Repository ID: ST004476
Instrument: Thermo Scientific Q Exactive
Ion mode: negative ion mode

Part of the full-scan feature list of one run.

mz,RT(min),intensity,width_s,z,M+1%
141.000,6.68,3.5e5,3,-,-
322.124,6.68,9.4e4,7,-,-
386.042,6.68,8.3e4,9,-,-
214.039,6.68,7.9e4,7,-,-
225.062,6.68,4.8e4,15,-,-
118.993,6.69,2.6e5,15,-,-
112.923,6.69,1.1e5,7,-,-
532.982,6.69,8.8e4,8,-,-
182.988,6.69,6.6e4,4,-,-
762.961,6.69,5.2e4,3,-,-
213.186,6.69,4.8e4,5,-,-
114.936,6.70,4.5e5,2,-,-
168.030,6.70,7.1e4,9,-,-
161.884,6.70,6.3e4,3,-,-
658.975,6.70,4.9e4,11,-,-
105.955,6.71,2.9e5,6,-,-
191.108,6.71,6.7e4,3,-,-
598.954,6.71,5.4e4,5,-,-
80.917,6.71,4.6e4,4,-,-
87.009,6.71,3.4e5,16,-,-
74.024,6.71,3.3e5,2,-,-
156.912,6.71,3.2e5,8,-,-
201.025,6.71,2.7e5,8,-,-
159.887,6.71,1.9e5,6,-,-
114.020,6.71,9.3e4,17,-,-
158.909,6.71,9.3e4,9,-,-
79.957,6.71,9.1e4,5,-,-
162.940,6.71,7.1e4,6,-,-
114.921,6.71,6.8e4,3,-,-
259.130,6.71,6.4e4,8,-,-
160.907,6.71,6.0e4,5,-,-
266.187,6.71,5.9e4,3,-,-
107.036,6.71,5.8e4,8,-,-
135.971,6.71,5.1e4,5,-,-
203.032,6.71,4.9e4,6,-,-
119.947,6.71,4.8e4,6,-,-
200.023,6.72,3.6e5,7,-,-
94.972,6.72,2.1e5,83,-,-
158.989,6.72,1.6e5,21,-,-
147.963,6.72,1.4e5,5,-,-
368.977,6.72,1.4e5,7,-,-
124.984,6.72,1.1e5,4,-,-
155.874,6.72,9.0e4,6,-,-
450.980,6.72,8.9e4,8,-,-
172.958,6.72,8.1e4,5,-,-
259.091,6.72,7.9e4,2,-,-
166.016,6.72,7.0e4,6,-,-
127.015,6.72,6.6e4,9,-,-
516.951,6.72,6.2e4,6,-,-
197.043,6.72,6.1e4,5,-,-
112.004,6.72,5.0e4,13,-,-
179.918,6.72,4.7e4,9,-,-
314.946,6.73,2.2e5,13,-,-
101.981,6.73,1.7e5,17,-,-
98.949,6.73,1.6e5,54,-,-
159.939,6.73,1.2e5,5,-,-
222.914,6.73,1.1e5,5,-,-
117.929,6.73,9.2e4,3,-,-
174.992,6.73,8.4e4,9,-,-
138.860,6.73,7.6e4,6,-,-
100.946,6.73,5.8e4,8,-,-
238.969,6.73,5.7e4,4,-,-
161.936,6.73,5.6e4,2,-,-
232.975,6.73,5.1e4,6,-,-
124.905,6.73,5.1e4,49,-,-
262.028,6.73,5.0e4,12,-,-
160.935,6.74,4.0e5,4,-,-
158.939,6.74,3.8e5,9,-,-
236.971,6.74,3.2e5,18,-,-
117.019,6.74,3.2e5,12,-,-
328.984,6.74,3.0e5,20,-,-
150.921,6.74,2.4e5,6,-,-
157.976,6.74,2.2e5,3,-,-
204.970,6.74,1.3e5,3,-,-
180.923,6.74,1.3e5,6,-,-
352.945,6.74,1.2e5,7,-,-
152.919,6.74,1.2e5,6,-,-
157.994,6.74,1.0e5,11,-,-
92.011,6.74,9.8e4,10,-,-
201.983,6.74,9.2e4,3,-,-
434.948,6.74,8.0e4,7,-,-
213.015,6.74,6.2e4,5,-,-
173.956,6.74,5.5e4,9,-,-
94.965,6.74,5.2e4,9,-,-
313.946,6.74,4.6e4,4,-,-
119.017,6.75,4.2e5,3,-,-
116.973,6.75,2.4e5,3,-,-
136.862,6.75,1.7e5,6,-,-
388.021,6.75,4.9e4,9,-,-
140.962,6.76,4.1e5,4,-,-
121.040,6.76,2.4e5,2,-,-
76.012,6.76,5.6e4,9,-,-
235.979,6.76,5.4e4,7,-,-
133.051,6.77,7.6e4,8,-,-
246.981,6.78,4.0e5,19,1,6
286.974,6.78,1.7e5,13,-,-
222.036,6.78,9.0e4,23,-,-
148.906,6.78,8.1e4,10,-,-
181.014,6.79,1.7e5,6,-,-
106.986,6.79,1.1e5,36,-,-
